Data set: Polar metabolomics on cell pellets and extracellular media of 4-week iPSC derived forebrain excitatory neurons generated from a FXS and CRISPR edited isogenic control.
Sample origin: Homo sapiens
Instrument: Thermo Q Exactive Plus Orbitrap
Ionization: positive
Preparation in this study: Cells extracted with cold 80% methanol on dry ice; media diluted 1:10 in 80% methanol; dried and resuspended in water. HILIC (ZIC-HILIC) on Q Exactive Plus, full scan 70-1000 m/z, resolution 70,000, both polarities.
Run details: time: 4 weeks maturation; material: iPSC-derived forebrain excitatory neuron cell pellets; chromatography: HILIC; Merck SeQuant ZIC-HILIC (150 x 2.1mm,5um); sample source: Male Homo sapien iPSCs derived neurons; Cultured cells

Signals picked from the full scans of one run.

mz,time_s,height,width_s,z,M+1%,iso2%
171.138,54,2.5e4,10,-,-,-
267.195,54,2.2e4,12,-,-,-
186.149,55,4.3e4,29,-,-,-
142.159,55,3.9e4,22,-,-,-
322.910,55,2.9e4,35,-,-,-
209.103,57,3.1e4,16,-,-,-
186.185,57,2.8e4,15,-,-,-
246.149,57,2.3e4,12,-,-,-
400.887,58,3.3e4,25,-,-,-
310.201,58,2.8e4,17,-,-,-
194.154,58,2.1e4,15,-,-,-
211.108,60,3.4e4,15,-,-,-
392.287,60,3.1e4,28,-,-,-
125.096,60,2.8e4,12,-,-,-
137.082,61,2.5e5,112,-,-,-
214.108,61,3.2e4,90,-,-,-
438.379,61,2.8e4,10,-,-,-
173.137,61,2.7e4,44,-,-,-
130.061,61,2.6e4,13,-,-,-
184.097,61,2.6e4,26,-,-,-
95.024,62,3.6e4,14,-,-,-
306.072,62,3.5e4,89,-,-,-
198.185,62,3.1e4,35,-,-,-
209.128,62,2.7e4,17,-,-,-
214.180,64,3.0e4,17,-,-,-
848.768,64,2.8e4,12,-,-,-
256.263,64,2.8e4,16,-,-,-
179.118,64,2.7e4,17,-,-,-
108.045,65,3.0e4,23,-,-,-
210.149,65,2.8e4,25,-,-,-
212.128,65,2.8e4,13,-,-,-
179.082,65,2.6e4,16,-,-,-
236.073,67,4.5e4,89,-,-,-
212.085,67,2.7e4,10,-,-,-
115.076,67,2.6e4,7,-,-,-
186.944,67,2.5e4,10,-,-,-
199.217,68,1.6e5,30,-,-,-
84.056,68,1.1e5,104,-,-,-
846.291,68,3.5e4,71,-,-,-
536.165,68,3.4e4,9,-,-,-
